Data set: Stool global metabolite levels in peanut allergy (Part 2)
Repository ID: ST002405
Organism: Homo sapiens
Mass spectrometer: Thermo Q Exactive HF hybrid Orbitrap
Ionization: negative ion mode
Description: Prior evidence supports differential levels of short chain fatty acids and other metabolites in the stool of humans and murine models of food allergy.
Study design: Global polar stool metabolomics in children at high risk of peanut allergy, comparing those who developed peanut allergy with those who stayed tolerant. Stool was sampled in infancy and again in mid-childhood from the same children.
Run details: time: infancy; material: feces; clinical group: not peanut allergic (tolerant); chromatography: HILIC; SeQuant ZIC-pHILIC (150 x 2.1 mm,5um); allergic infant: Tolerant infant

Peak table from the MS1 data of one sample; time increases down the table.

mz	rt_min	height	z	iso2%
96.969	4.72	7.3e4	-	-
285.073	4.72	5.4e4	-	-
88.040	4.72	4.8e4	-	-
122.967	4.72	4.4e4	-	-
129.092	4.72	3.9e4	-	-
87.008	4.72	3.4e4	-	-
169.098	4.72	3.4e4	-	-
117.032	4.75	3.8e4	-	-
115.076	4.77	1.8e5	1	22
101.078	4.77	1.1e5	-	-
106.040	4.77	8.6e4	-	-
144.045	4.77	4.5e4	-	-
136.048	4.77	4.4e4	-	-
85.998	4.77	3.8e4	-	-
172.098	4.77	3.4e4	-	-
128.034	4.77	3.1e4	-	-
142.050	4.79	1.2e5	-	-
87.058	4.79	1.1e5	-	-
91.039	4.79	6.3e4	-	-
202.128	4.79	5.4e4	-	-
143.071	4.79	4.3e4	-	-
131.071	4.79	4.2e4	-	-
105.935	4.79	3.7e4	-	-
279.135	4.79	3.7e4	-	-
151.039	4.79	3.4e4	-	-
249.080	4.79	2.9e4	-	-
170.082	4.81	1.7e5	-	-
121.012	4.81	1.1e5	-	-
116.071	4.81	6.3e4	-	-
111.019	4.81	4.8e4	-	-
122.967	4.81	4.7e4	-	-
113.035	4.81	4.5e4	-	-
241.072	4.81	3.8e4	-	-
131.034	4.81	3.0e4	-	-
117.078	4.83	3.9e4	-	-
93.000	4.83	3.3e4	-	-
120.020	4.85	1.3e5	-	-
105.935	4.85	2.8e4	-	-
142.050	4.87	1.1e5	-	-
176.038	4.87	5.3e4	-	-
98.024	4.87	3.5e4	-	-
150.001	4.87	3.5e4	-	-
174.986	4.87	3.4e4	-	-
521.162	4.87	2.9e4	-	-
102.055	4.87	2.8e4	-	-
121.012	4.90	1.3e5	-	-
194.045	4.90	1.3e5	1	-
130.087	4.90	7.6e4	-	-
129.055	4.90	7.0e4	-	-
199.076	4.90	5.2e4	-	-
113.023	4.90	4.4e4	-	-
85.999	4.90	4.2e4	-	-
213.124	4.90	3.7e4	-	-
385.128	4.90	3.3e4	-	-
165.040	4.90	3.0e4	-	-
128.035	4.90	2.9e4	-	-
80.964	4.90	2.8e4	-	-
87.053	4.92	5.9e4	-	-
87.014	4.92	5.4e4	-	-
122.967	4.92	4.8e4	-	-
216.033	4.94	1.7e5	1	-
158.082	4.94	6.5e4	-	-
80.011	4.94	5.2e4	-	-
171.102	4.94	5.1e4	-	-
186.077	4.94	4.3e4	-	-
83.013	4.94	3.9e4	-	-
85.028	4.94	3.5e4	-	-
230.012	4.94	3.4e4	-	-
243.046	4.94	3.3e4	-	-
89.008	4.94	3.3e4	-	-
94.963	4.94	2.9e4	-	-
126.016	4.94	2.8e4	-	-
437.254	4.94	2.8e4	-	-
118.993	4.96	8.2e4	-	-
166.957	4.96	6.5e4	-	-
160.991	4.96	5.1e4	-	-
205.035	4.96	4.7e4	-	-
113.034	4.96	2.9e4	-	-
395.119	4.99	9.5e4	-	-
171.138	4.99	6.5e4	-	-
116.071	4.99	6.0e4	-	-
101.077	4.99	5.7e4	-	-
86.867	4.99	5.7e4	-	-
278.988	4.99	4.5e4	-	-
188.092	4.99	4.0e4	-	-
244.614	4.99	3.9e4	-	-
160.990	4.99	3.7e4	-	-
165.055	4.99	3.4e4	-	-
123.901	4.99	3.2e4	-	-
124.001	4.99	2.9e4	-	-
193.994	5.01	1.3e5	-	-
143.034	5.01	6.2e4	-	-
101.023	5.01	5.6e4	-	-
92.024	5.01	4.9e4	-	-
439.270	5.01	4.3e4	-	-
106.040	5.03	1.5e5	-	-
83.024	5.03	6.2e4	-	-
250.105	5.03	3.5e4	-	-
135.044	5.05	1.3e5	-	-
89.051	5.05	8.8e4	-	-
129.055	5.05	7.5e4	-	-
281.076	5.05	6.9e4	-	-
122.967	5.05	6.6e4	-	-
270.047	5.05	5.0e4	-	-
138.055	5.08	9.5e4	-	-
144.066	5.08	7.9e4	-	-
150.055	5.08	6.6e4	-	-
95.979	5.08	5.6e4	-	-
109.040	5.08	4.8e4	-	-
194.046	5.10	1.2e5	-	-
91.054	5.10	1.0e5	-	-
172.110	5.10	4.6e4	-	-
147.065	5.13	1.4e5	-	-
89.050	5.13	1.0e5	-	-
93.017	5.13	7.1e4	-	-
170.081	5.13	5.5e4	-	-
279.156	5.13	5.2e4	-	-
143.071	5.13	4.6e4	-	-
93.033	5.15	1.5e5	-	-
244.117	5.15	1.3e5	-	-
92.020	5.15	7.3e4	-	-
99.044	5.15	5.1e4	-	-
169.013	5.15	4.5e4	-	-
364.050	5.15	4.4e4	-	-
113.035	5.15	4.2e4	-	-
293.088	5.15	4.0e4	-	-
114.935	5.17	7.5e4	-	-
181.050	5.17	6.5e4	-	-
118.993	5.17	6.1e4	-	-
138.055	5.19	1.4e5	-	-
244.112	5.19	1.2e5	-	-
102.063	5.19	7.7e4	-	-
90.027	5.19	5.3e4	-	-
107.887	5.19	4.5e4	-	-
244.113	5.21	1.3e5	-	-
144.066	5.21	1.0e5	-	-
96.969	5.21	6.7e4	-	-
103.998	5.21	6.1e4	-	-
227.128	5.21	5.8e4	-	-
229.144	5.21	5.7e4	-	-
115.075	5.23	1.4e5	-	-
166.957	5.23	7.0e4	-	-
302.172	5.23	6.4e4	-	-
271.155	5.23	5.1e4	-	-
177.022	5.25	9.3e4	-	-
149.027	5.25	7.0e4	-	-
269.140	5.25	5.2e4	-	-
175.097	5.25	4.8e4	-	-
91.005	5.25	4.2e4	-	-
204.069	5.27	6.5e4	-	-
232.118	5.29	1.6e5	-	-
251.049	5.29	1.4e5	-	-
323.098	5.29	6.9e4	-	-
86.365	5.29	6.2e4	-	-
111.008	5.29	5.9e4	-	-
251.113	5.29	5.7e4	-	-
644.174	5.29	5.4e4	-	-
77.945	5.29	4.2e4	-	-
138.055	5.31	1.9e5	-	-
147.065	5.31	1.8e5	-	-
88.032	5.31	1.5e5	-	-
157.123	5.31	1.2e5	-	-
135.044	5.31	1.1e5	-	-
301.054	5.31	9.4e4	-	-
133.050	5.31	6.0e4	-	-
278.988	5.31	5.8e4	-	-
77.943	5.31	5.6e4	-	-
107.880	5.31	5.5e4	-	-
115.039	5.31	4.8e4	-	-
106.040	5.33	1.5e5	-	-
85.028	5.33	7.0e4	-	-
186.077	5.33	6.8e4	-	-
89.051	5.33	6.6e4	-	-
114.055	5.33	5.5e4	-	-
177.040	5.33	5.4e4	-	-
643.172	5.35	1.3e5	-	-
271.626	5.35	7.7e4	-	-
116.071	5.35	7.4e4	-	-
96.969	5.35	6.0e4	-	-
123.026	5.35	5.5e4	-	-
151.006	5.35	4.2e4	-	-
261.088	5.35	3.8e4	-	-
261.578	5.35	3.7e4	-	-
178.046	5.37	8.9e4	-	-
90.970	5.37	8.0e4	-	-
129.055	5.37	5.5e4	-	-
145.050	5.39	1.1e5	-	-
80.011	5.39	7.1e4	-	-
345.228	5.39	5.0e4	-	-
92.024	5.39	4.2e4	-	-
105.935	5.39	3.2e4	-	-
171.138	5.41	7.1e4	-	-
122.967	5.41	6.4e4	-	-
233.154	5.41	4.8e4	-	-
102.063	5.41	4.5e4	-	-
147.066	5.43	1.5e5	-	-
177.022	5.43	1.2e5	-	-
144.066	5.43	1.1e5	-	-
117.018	5.43	4.0e4	-	-
507.146	5.43	3.9e4	-	-
125.035	5.43	3.3e4	-	-
96.976	5.43	3.3e4	-	-
353.109	5.43	3.2e4	-	-
201.076	5.43	3.2e4	-	-
143.034	5.46	1.1e5	-	-
655.334	5.46	8.2e4	-	-
188.939	5.46	6.2e4	-	-
123.901	5.46	5.9e4	-	-
91.054	5.46	5.6e4	-	-
210.125	5.46	5.1e4	-	-
357.101	5.46	3.8e4	-	-
171.066	5.46	3.5e4	-	-
126.952	5.46	3.2e4	-	-
248.049	5.46	2.9e4	-	-
88.039	5.48	7.1e4	-	-
96.969	5.48	5.6e4	-	-
116.071	5.48	5.4e4	-	-
95.979	5.48	4.9e4	-	-
105.935	5.48	3.4e4	-	-
129.091	5.48	3.3e4	-	-
279.158	5.48	3.2e4	-	-
131.071	5.48	2.8e4	-	-
327.163	5.50	1.5e5	2	-
149.027	5.50	5.8e4	-	-
161.008	5.50	5.0e4	-	-
114.068	5.50	4.2e4	-	-
106.040	5.50	4.0e4	-	-
80.964	5.50	3.9e4	-	-
111.008	5.50	3.7e4	-	-
135.989	5.50	3.3e4	-	-
214.017	5.50	3.2e4	-	-
101.078	5.50	3.2e4	-	-
169.098	5.50	2.9e4	-	-
135.044	5.52	7.9e4	-	-
178.046	5.52	7.9e4	-	-
126.952	5.52	5.0e4	-	-
91.038	5.52	4.4e4	-	-
286.093	5.52	4.2e4	-	-
277.119	5.52	3.4e4	-	-
272.162	5.52	3.0e4	-	-
217.108	5.52	2.8e4	-	-
227.067	5.54	7.6e4	-	-
115.039	5.54	7.6e4	-	-
290.063	5.54	7.1e4	-	-
226.072	5.54	3.7e4	-	-
89.008	5.54	3.2e4	-	-
251.104	5.54	3.1e4	-	-
117.018	5.54	3.0e4	-	-
130.087	5.56	7.5e4	-	-
143.034	5.56	3.9e4	-	-
204.013	5.56	3.5e4	-	-
204.120	5.56	3.3e4	-	-
93.000	5.56	3.1e4	-	-
76.969	5.56	3.0e4	-	-
235.117	5.56	2.9e4	-	-
145.050	5.59	9.7e4	-	-
150.055	5.59	4.9e4	-	-
225.088	5.59	3.6e4	-	-
199.076	5.59	3.3e4	-	-
96.976	5.59	3.2e4	-	-
174.985	5.59	2.8e4	-	-
394.092	5.61	7.3e4	1	-
139.051	5.61	5.3e4	-	-
92.021	5.61	4.6e4	-	-
271.626	5.61	4.6e4	-	-
226.048	5.61	3.9e4	-	-
149.027	5.61	3.5e4	-	-
229.144	5.61	3.5e4	-	-
239.075	5.61	3.3e4	-	-
264.051	5.61	3.1e4	-	-
157.123	5.63	1.5e5	-	-
255.089	5.63	1.1e5	1	-
119.017	5.63	9.4e4	-	-
190.050	5.63	9.3e4	-	-
152.046	5.63	5.8e4	-	-
161.009	5.63	5.2e4	-	-
267.146	5.63	3.9e4	-	-
123.901	5.63	3.6e4	-	-
122.048	5.63	3.6e4	-	-
165.055	5.63	3.5e4	-	-
114.068	5.63	3.1e4	-	-
129.055	5.63	3.1e4	-	-
329.183	5.63	3.0e4	-	-
171.102	5.63	2.8e4	-	-
87.029	5.65	1.5e5	-	-
123.027	5.65	7.3e4	-	-
106.040	5.65	6.6e4	-	-
204.119	5.65	4.0e4	-	-
95.979	5.65	3.8e4	-	-
103.998	5.65	3.7e4	-	-
101.024	5.65	3.6e4	-	-
94.996	5.65	3.0e4	-	-
89.038	5.65	3.0e4	-	-
170.056	5.67	5.8e4	-	-
143.071	5.67	3.9e4	-	-
98.024	5.67	3.6e4	-	-
139.051	5.67	3.2e4	-	-
168.013	5.70	8.7e4	-	-
181.995	5.70	5.4e4	-	-
117.019	5.70	2.9e4	-	-
83.013	5.72	1.3e5	-	-
182.028	5.72	7.4e4	-	-
90.970	5.72	5.8e4	-	-
165.979	5.72	4.1e4	-	-
114.936	5.72	3.7e4	-	-
265.056	5.72	3.7e4	-	-
188.035	5.72	3.3e4	-	-
234.077	5.72	3.0e4	-	-
150.055	5.74	4.4e4	-	-
312.074	5.74	4.1e4	-	-
98.024	5.74	3.5e4	-	-
186.041	5.74	3.1e4	-	-
94.963	5.76	3.0e4	-	-
129.091	5.76	2.9e4	-	-
168.066	5.78	8.6e4	-	-
159.029	5.78	3.8e4	-	-
263.023	5.78	3.4e4	-	-
117.019	5.78	3.1e4	-	-
187.109	5.80	2.0e5	-	-
239.550	5.80	1.3e5	-	-
240.046	5.80	6.2e4	-	-
143.034	5.80	3.7e4	-	-
247.082	5.80	2.8e4	-	-
87.008	5.82	9.6e4	-	-
144.066	5.82	7.0e4	-	-
119.016	5.82	7.0e4	-	-
122.967	5.82	4.8e4	-	-
209.081	5.82	4.0e4	-	-
121.029	5.85	1.2e5	-	-
130.087	5.85	5.7e4	-	-
129.019	5.85	3.7e4	-	-
222.044	5.87	6.5e4	-	-
159.030	5.87	3.2e4	-	-
143.107	5.89	1.5e5	-	-
135.045	5.89	6.0e4	-	-
90.970	5.91	6.9e4	-	-
131.071	5.91	5.2e4	-	-
129.055	5.91	4.4e4	-	-
331.035	5.91	4.3e4	-	-
158.082	5.93	1.3e5	-	-
96.969	5.93	5.9e4	-	-
114.055	5.93	5.0e4	-	-
254.070	5.93	5.0e4	-	-
92.021	5.93	3.5e4	-	-
143.071	5.93	3.3e4	-	-
93.000	5.93	3.1e4	-	-
115.076	5.96	1.6e5	-	-
248.079	5.96	8.6e4	-	-
228.037	5.96	4.5e4	-	-
181.017	5.96	4.1e4	-	-
129.019	5.96	3.5e4	-	-
318.167	5.96	3.0e4	-	-
95.979	5.98	5.0e4	-	-
93.018	5.98	3.2e4	-	-
94.996	5.98	3.0e4	-	-
166.957	6.00	7.7e4	-	-
73.040	6.00	6.8e4	-	-
80.964	6.00	3.0e4	-	-
121.029	6.03	1.0e5	-	-
131.034	6.03	5.1e4	-	-
129.091	6.03	3.2e4	-	-
151.984	6.05	1.3e5	-	-
113.024	6.05	4.5e4	-	-
384.152	6.05	3.5e4	-	-
214.018	6.05	3.3e4	-	-
186.076	6.05	3.0e4	-	-
240.558	6.07	6.9e4	2	-
131.071	6.07	6.0e4	-	-
225.059	6.07	5.4e4	-	-
122.967	6.07	5.0e4	-	-
241.054	6.07	3.3e4	-	-
287.125	6.09	4.8e4	-	-
105.055	6.09	3.1e4	-	-
100.040	6.11	5.7e4	-	-
92.021	6.11	4.3e4	-	-
76.969	6.11	3.8e4	-	-
333.039	6.11	3.6e4	-	-
233.154	6.11	3.4e4	-	-
94.963	6.11	3.0e4	-	-
211.072	6.14	1.1e5	-	-
110.975	6.14	8.4e4	-	-
88.048	6.14	7.0e4	-	-
101.024	6.14	4.5e4	-	-
116.071	6.14	4.4e4	-	-
115.075	6.16	1.1e5	-	-
205.035	6.16	6.1e4	-	-
218.160	6.16	6.0e4	-	-
114.055	6.16	5.8e4	-	-
104.017	6.16	4.8e4	-	-
125.035	6.16	4.2e4	-	-
130.050	6.16	3.5e4	-	-
177.022	6.18	1.2e5	-	-
218.045	6.18	9.6e4	-	-
131.034	6.18	7.6e4	-	-
257.078	6.18	5.9e4	-	-
300.352	6.18	5.3e4	-	-
188.939	6.18	4.9e4	-	-
163.060	6.18	4.5e4	-	-
142.050	6.18	4.2e4	-	-
117.055	6.18	3.7e4	-	-
